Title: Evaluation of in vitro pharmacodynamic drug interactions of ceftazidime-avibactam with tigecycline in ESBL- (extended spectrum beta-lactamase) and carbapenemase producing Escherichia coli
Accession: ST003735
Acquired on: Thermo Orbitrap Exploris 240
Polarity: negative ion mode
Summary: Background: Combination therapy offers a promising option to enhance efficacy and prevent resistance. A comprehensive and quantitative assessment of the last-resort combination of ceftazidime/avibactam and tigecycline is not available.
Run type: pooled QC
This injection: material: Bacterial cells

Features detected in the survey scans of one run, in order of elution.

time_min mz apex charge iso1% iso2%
9.52 129.9760 2.0e5 - - -
9.56 127.0015 1.9e6 - - -
9.56 156.9911 7.8e5 - - -
9.58 61.0182 2.0e6 - - -
9.62 116.9727 2.1e5 - - -
9.65 141.0390 9.0e4 - - -
9.65 187.0978 7.9e4 - - -
9.70 140.9945 1.3e5 - - -
9.72 61.0182 2.0e6 - - -
9.72 156.9911 8.5e5 - - -
9.73 141.0401 1.3e5 - - -
9.74 141.0207 1.5e5 - - -
9.76 77.0286 1.4e6 - - -
9.76 174.0022 7.9e4 - - -
9.77 320.0478 1.3e5 - - -
9.78 323.0381 8.2e4 - - -
9.79 83.0252 5.5e5 - - -
9.79 159.0318 3.7e5 - - -
9.79 74.0248 3.0e5 - - -
9.79 162.0063 2.3e5 - - -
9.79 388.0745 1.2e5 1 14 -
9.80 77.0286 1.8e6 - - -
9.80 172.9581 3.0e5 - - -
9.80 119.9472 2.5e5 - - -
9.80 65.0146 1.8e5 - - -
9.82 61.0182 1.9e6 - - -
9.82 121.9442 9.2e4 - - -
9.83 180.9238 1.1e5 - - -
9.84 293.0288 1.0e5 - - -
9.86 61.0182 2.0e6 - - -
9.86 156.9911 7.3e5 - - -
9.86 136.8634 7.9e4 - - -
9.87 127.0015 1.1e6 - - -
9.88 142.0207 6.7e5 - - -
9.88 230.0397 5.3e5 1 6 3
9.88 73.0296 3.7e5 - - -
9.89 145.0621 9.5e5 1 6 -
9.89 227.0652 3.2e5 1 10 -
9.89 179.0564 2.1e5 1 11 -
9.90 156.9911 7.4e5 - - -
9.90 136.8634 9.5e4 - - -
9.90 202.0265 9.3e4 - - -
9.91 160.0826 6.1e5 - - -
9.91 89.0245 4.1e5 - - -
9.95 132.8681 3.4e5 - - -
9.96 127.0015 9.7e5 - - -
9.98 61.0182 2.0e6 - - -
9.99 130.9924 1.3e5 - - -
10.00 284.1367 1.6e5 1 13 -
10.01 156.9911 7.2e5 - - -
10.01 125.0434 3.5e5 1 5 -
10.01 61.9878 1.0e5 - - -
10.02 134.8651 1.8e5 - - -
10.02 141.0405 7.8e4 - - -
10.03 140.9943 7.9e4 - - -
10.04 61.0182 2.0e6 - - -
10.05 242.0857 1.2e5 - - -
10.06 108.0426 1.6e5 - - -
10.07 61.0182 2.0e6 - - -
10.07 83.0253 3.8e5 - - -
10.07 155.0020 3.1e5 - - -
10.11 203.0233 1.0e5 - - -
10.14 166.0012 1.7e5 - - -
10.14 251.0775 1.6e5 1 13 -
10.14 278.0007 1.2e5 - - -
10.15 190.0457 8.3e5 1 3 -
10.15 89.0245 3.9e5 - - -
10.15 154.0624 1.2e5 - - -
10.15 272.0488 8.6e4 - - -
10.16 160.0825 2.2e6 - - -
10.16 239.0743 1.0e6 - - -
10.16 77.0286 5.5e5 - - -
10.16 245.0601 4.5e5 - - -
10.16 83.0252 3.9e5 - - -
10.16 291.1143 2.2e5 - - -
10.16 282.0078 1.1e5 - - -
10.16 107.0392 9.6e4 - - -
10.17 142.0204 4.5e5 - - -
10.17 166.0012 1.8e5 - - -
10.17 159.0792 7.6e4 - - -
10.18 68.0143 9.0e4 - - -
10.20 156.9911 6.2e5 - - -
10.22 179.0384 1.5e5 - - -
10.23 73.0296 3.7e5 - - -
10.24 156.9911 6.3e5 - - -
10.24 259.1301 1.1e5 1 16 -
10.25 61.0182 2.0e6 - - -
10.27 377.0924 1.2e5 - - -
10.27 141.0135 7.8e4 - - -
10.28 73.0296 4.1e5 - - -
10.28 250.9818 1.4e5 - - -
10.29 321.0497 1.7e5 - - -
10.30 156.9911 6.8e5 - - -
10.34 83.0252 3.7e5 - - -
10.36 61.0182 2.0e6 - - -
10.36 89.0245 3.5e5 - - -
10.38 61.0182 1.9e6 - - -
10.38 127.0014 6.3e5 - - -
10.40 132.8680 3.1e5 - - -
10.40 232.9249 1.1e5 - - -
10.41 61.0181 2.0e6 - - -
10.42 237.0618 9.7e4 - - -
10.48 259.1301 1.3e5 1 16 -
10.49 89.0245 3.5e5 - - -
10.49 131.0352 2.5e5 1 6 -
10.50 256.1305 5.2e5 1 12 -
10.50 179.0383 1.4e5 - - -
10.54 83.0252 3.4e5 - - -
10.56 156.9910 6.2e5 - - -
10.57 61.0182 2.0e6 - - -
10.58 116.9287 3.1e5 - - -
10.61 155.0019 3.7e5 - - -
10.63 73.0296 3.8e5 - - -
10.64 245.1145 1.3e5 1 12 -
10.68 61.0181 1.9e6 - - -
10.68 127.0014 5.0e5 - - -
10.68 83.0252 3.2e5 - - -
10.70 61.0182 2.0e6 - - -
10.70 73.0296 3.8e5 - - -
10.70 172.9581 2.7e5 - - -
10.71 134.8948 1.9e5 - - -
10.75 131.0352 2.8e5 - - -
10.76 83.0252 3.0e5 - - -
10.78 179.0383 1.4e5 - - -
10.79 61.0182 1.9e6 - - -
10.81 73.0296 4.1e5 - - -
10.81 106.0412 1.2e5 - - -
10.82 61.0181 2.0e6 - - -
10.82 330.0612 1.0e5 1 14 -
10.84 142.0204 2.8e5 - - -
10.85 194.9060 4.5e5 - - -
10.86 131.0351 3.6e5 - - -
10.87 61.0181 1.9e6 - - -
10.87 127.0016 3.9e5 - - -
10.88 231.0988 7.7e4 - - -
10.92 146.9661 2.1e6 - - -
10.92 410.5641 2.5e5 2 27 -
10.94 131.0351 3.7e5 - - -
10.96 245.1144 6.6e5 1 10 -
10.96 156.9910 6.0e5 - - -
10.96 132.8680 2.7e5 - - -
10.97 61.0182 1.9e6 - - -
10.97 288.1203 5.1e5 1 10 -
10.99 131.0351 3.9e5 1 7 -
11.00 276.0233 3.6e5 - - -
11.01 89.0245 3.6e5 - - -
11.02 249.0552 5.5e5 1 8 5
11.02 131.0351 4.1e5 1 6 -
11.02 271.0372 9.3e4 1 9 -
11.04 155.0019 4.4e5 - - -
11.04 132.8680 2.9e5 - - -
11.07 146.9661 2.2e6 - - -
11.07 278.0187 1.4e5 - - -
11.12 179.0383 1.4e5 - - -
11.16 73.0295 4.0e5 - - -
11.19 106.0412 1.3e5 - - -
11.19 268.0862 8.0e4 - - -
11.21 208.9348 1.6e5 - - -
11.24 156.9910 4.8e5 - - -
11.24 179.0383 1.7e5 - - -
11.25 73.0295 4.1e5 - - -
11.25 635.1419 3.1e5 1 25 9
11.25 410.0620 1.3e5 - - -
11.26 328.0587 1.3e6 1 10 4
11.26 406.0023 5.9e5 1 12 6
11.26 307.0745 4.2e5 - - -
11.26 272.0889 3.9e5 1 14 -
11.26 344.0328 3.4e5 - - -
11.26 613.1599 3.3e5 1 21 9
11.26 288.0662 1.5e5 - - -
11.26 76.5199 1.1e5 - - -
11.26 693.1184 7.9e4 - - -
11.27 653.1392 5.3e5 1 26 6
11.27 155.0019 4.8e5 1 5 -
11.27 675.1209 1.9e5 1 30 -
11.27 332.1466 1.2e5 - - -
11.27 657.1242 1.2e5 1 25 -
11.27 697.1030 1.1e5 - - -
11.27 325.9912 9.4e4 - - -
11.28 245.1144 1.4e6 1 11 -
11.28 187.0249 1.7e5 - - -
11.28 350.0408 8.4e4 - - -
11.29 61.0181 2.3e6 - - -
11.29 73.0295 4.5e5 - - -
11.29 428.0593 3.4e5 - - -
11.29 306.0062 1.1e5 1 13 -
11.29 309.1094 1.1e5 1 21 -
11.29 444.0332 1.1e5 - - -
11.29 347.0530 1.1e5 - - -
11.31 61.0181 2.1e6 - - -
11.32 106.0412 1.8e5 - - -
11.33 169.8774 6.1e5 - - -
11.33 158.9120 2.5e5 - - -
11.33 160.9116 2.3e5 - - -
11.33 110.9854 1.0e5 - - -
11.34 167.8777 6.5e5 - - -
11.34 156.9910 4.9e5 - - -
11.34 169.8748 2.1e5 - - -
11.34 171.8744 2.0e5 - - -
11.34 208.9347 1.7e5 - - -
11.34 272.8833 1.6e5 - - -
11.34 250.9817 1.1e5 - - -
11.34 235.9537 8.0e4 - - -
11.35 61.0181 2.1e6 - - -
11.35 125.9005 8.0e4 - - -
11.36 146.9661 1.0e6 - - -
11.36 245.0600 1.2e5 - - -
11.38 116.9287 5.5e5 - - -
11.40 231.0235 2.3e5 - - -
11.40 150.0593 9.4e4 - - -
11.41 134.8948 1.5e6 - - -
11.41 73.5676 1.4e5 - - -
11.41 236.0404 1.0e5 - - -
11.42 136.8918 4.8e5 - - -
11.42 133.0522 1.9e5 - - -
11.42 178.8432 8.8e4 - - -
11.43 194.9970 2.3e5 - - -
11.44 61.0181 2.1e6 - - -
11.44 73.5676 2.5e5 - - -
11.44 744.1048 1.8e5 - - -
11.44 601.0780 9.0e4 2 41 -
11.44 698.0777 8.4e4 1 32 25
11.46 155.0019 5.4e5 - - -
11.46 133.0144 3.4e5 1 6 -
11.46 662.6032 3.3e5 1 12 -
11.46 406.0023 1.5e5 - - -
11.47 158.9393 4.0e5 - - -
11.47 306.0403 2.2e5 1 10 -
11.47 145.0508 1.0e5 - - -
11.47 309.0400 8.9e4 - - -
11.48 134.8950 9.0e5 - - -
11.48 809.1543 2.6e5 1 30 8
11.48 146.0698 1.9e5 - - -
11.48 831.1366 1.6e5 1 31 -
11.48 735.1097 1.2e5 2 67 -
11.48 146.0213 1.1e5 - - -
11.48 814.1709 1.1e5 - - -
11.48 243.9768 9.1e4 - - -
11.49 217.0831 1.5e5 - - -
11.49 414.5473 1.4e5 - - -
11.49 746.1005 1.4e5 2 53 -
11.50 102.0561 8.5e5 1 3 -
11.50 150.0594 8.2e5 - - -
11.50 165.9603 2.0e5 - - -
11.50 227.9607 1.9e5 1 13 -
11.50 246.9711 1.4e5 1 25 -
11.50 181.9764 7.6e4 - - -
11.51 147.0493 2.3e6 1 3 3
11.51 183.9708 1.5e6 1 4 3
11.51 245.9712 1.4e6 - - -
11.51 128.0354 1.3e6 1 6 -
11.51 133.0522 8.6e5 - - -
11.51 320.0979 8.5e5 1 8 -
11.51 250.9880 6.6e5 - - -
11.51 168.0279 4.9e5 1 6 -
11.51 106.0696 4.8e5 - - -
11.51 201.9814 2.7e5 - - -
11.51 331.0551 2.6e5 1 13 10
11.51 173.0447 2.0e5 - - -
11.51 228.0490 1.7e5 - - -
11.51 163.0401 1.6e5 - - -
11.51 808.1177 1.6e5 1 22 -
11.51 184.9710 1.6e5 - - -
11.51 205.9948 1.3e5 - - -
11.51 233.0658 8.8e4 - - -
11.51 205.0354 8.1e4 - - -
11.52 315.0811 1.0e6 1 12 -
11.52 187.9843 5.9e5 - - -
11.52 337.0633 3.1e5 1 13 -
11.52 191.0199 3.0e5 1 10 -
11.52 336.0720 1.9e5 - - -
11.52 106.0412 1.8e5 - - -
11.52 325.1148 1.7e5 - - -
11.52 152.0598 1.6e5 - - -
11.52 169.9737 9.2e4 - - -
11.52 404.5538 9.0e4 2 35 -
11.53 342.0800 2.6e5 - - -
11.53 100.9337 2.0e5 - - -
11.53 353.0373 1.5e5 - - -
11.53 358.0541 1.2e5 - - -
11.53 359.0452 1.0e5 - - -
11.53 364.0620 9.3e4 - - -
11.53 271.0936 9.2e4 - - -
11.54 98.0248 3.0e5 1 7 -
11.54 102.0383 1.4e5 - - -
11.54 218.0671 9.5e4 - - -
11.55 245.1143 2.5e5 - - -
11.55 218.9423 1.1e5 - - -
11.55 236.0404 7.8e4 - - -
11.56 231.0236 1.6e5 - - -
11.56 310.0957 1.5e5 - - -
11.56 133.9919 8.2e4 - - -
11.57 163.0402 3.5e5 1 7 -
11.57 305.0789 3.4e5 - - -
11.57 181.0508 1.1e5 - - -
11.57 91.0554 1.0e5 - - -
11.57 321.0530 7.6e4 - - -
11.58 180.9909 1.6e5 - - -
11.58 327.0609 8.0e4 - - -
11.59 61.0181 2.0e6 - - -
11.59 91.0505 3.4e5 - - -
11.59 145.9827 1.0e5 - - -
11.60 134.8948 2.0e6 - - -
11.60 132.0304 7.4e5 1 6 -
11.60 136.8918 6.7e5 - - -
11.60 295.0766 6.3e5 - - -
11.60 165.0195 3.9e5 - - -
11.60 135.0404 3.2e5 - - -
11.60 311.0507 1.1e5 - - -
11.60 304.9791 1.0e5 1 18 -
11.60 127.9721 7.9e4 - - -
11.61 73.0295 4.3e5 - - -
11.61 83.0251 4.1e5 - - -
11.61 235.9690 2.3e5 - - -
11.61 132.9003 9.8e4 - - -
11.61 291.0632 8.5e4 - - -
11.62 192.9115 1.2e5 - - -
11.62 317.0586 8.3e4 - - -
11.63 176.8435 8.7e4 - - -
11.63 103.0038 7.9e4 - - -
11.64 156.9910 4.4e5 - - -
11.64 218.0468 1.0e5 - - -
11.64 274.1046 9.9e4 - - -
11.65 221.0213 5.1e5 - - -
11.65 195.9060 3.2e5 1 13 -
11.65 127.0014 2.5e5 - - -
11.65 135.8949 2.2e5 - - -
11.66 155.0019 5.2e5 - - -
11.66 251.9846 1.7e5 - - -
11.68 240.0288 1.1e5 - - -
11.69 116.9287 6.3e5 - - -
11.69 236.9529 6.3e5 - - -
11.69 146.9661 4.7e5 - - -
11.71 61.0181 2.1e6 - - -
11.73 231.0987 1.3e6 1 8 1
11.73 136.8921 3.8e5 - - -
11.73 243.0624 1.3e5 - - -
11.73 345.0108 8.6e4 - - -
11.74 146.9661 7.8e5 - - -
11.74 89.0245 3.3e5 - - -
11.74 188.0566 1.3e5 - - -
11.74 235.9537 1.1e5 - - -
11.74 279.0599 8.7e4 - - -
11.75 116.9286 6.9e5 - - -
11.75 239.0675 8.9e4 1 15 -
11.77 156.9910 5.0e5 - - -
11.78 210.9318 9.0e4 - - -
11.78 117.9288 7.9e4 - - -
11.80 146.9661 1.4e6 - - -
11.81 117.0194 1.2e6 - - -
11.81 83.0251 4.3e5 - - -
11.81 106.0412 2.6e5 - - -
11.81 65.0146 1.9e5 - - -
11.81 91.0303 8.9e4 - - -
11.81 196.9945 8.4e4 - - -
11.84 61.0182 1.9e6 - - -
11.84 232.9248 8.0e4 - - -
11.85 127.0014 2.4e5 - - -
11.87 73.0295 1.9e6 - - -
11.87 117.0020 1.0e5 - - -
11.87 160.0617 9.2e4 - - -
11.88 61.0181 2.1e6 - - -
11.88 174.0409 4.1e5 1 7 -
11.88 99.0088 3.6e5 - - -
11.88 145.0507 1.3e5 - - -
11.90 141.0154 8.9e4 - - -
11.93 221.0045 1.3e5 - - -
11.94 117.0018 2.6e5 - - -
11.95 236.9784 9.2e4 - - -
11.97 294.9838 1.3e5 - - -
11.99 257.0280 9.5e5 1 10 -
11.99 199.0225 2.0e5 - - -
11.99 300.9917 1.8e5 1 11 -
12.00 201.9971 1.3e6 - - -
12.00 99.0088 1.2e6 1 4 -
12.00 216.9447 7.9e5 1 4 5
12.00 171.0066 3.1e5 - - -
12.00 273.0018 2.3e5 - - -
12.00 279.0098 2.2e5 - - -
12.00 316.9658 2.0e5 - - -
12.00 217.9447 9.1e4 - - -
12.00 397.0369 8.2e4 - - -
12.01 61.0182 2.1e6 - - -
12.04 61.0181 1.9e6 - - -
12.05 401.0162 1.7e5 1 17 -
12.06 156.9910 4.4e5 - - -
12.06 229.0120 2.6e5 - - -
12.08 61.0182 1.9e6 - - -
12.08 347.0403 3.4e5 1 12 -
12.08 179.0383 1.6e5 - - -
12.09 145.0144 1.3e6 1 6 -
12.09 101.0245 5.0e5 1 5 -
12.09 158.9393 3.1e5 - - -
12.09 168.9910 9.4e4 - - -
12.10 116.9287 6.2e5 - - -
12.10 302.5337 3.9e5 1 4 -
12.10 83.0252 3.7e5 - - -
12.11 628.0561 4.0e5 1 23 4
12.11 644.0299 1.4e5 1 22 7
12.11 286.9121 9.1e4 - - -
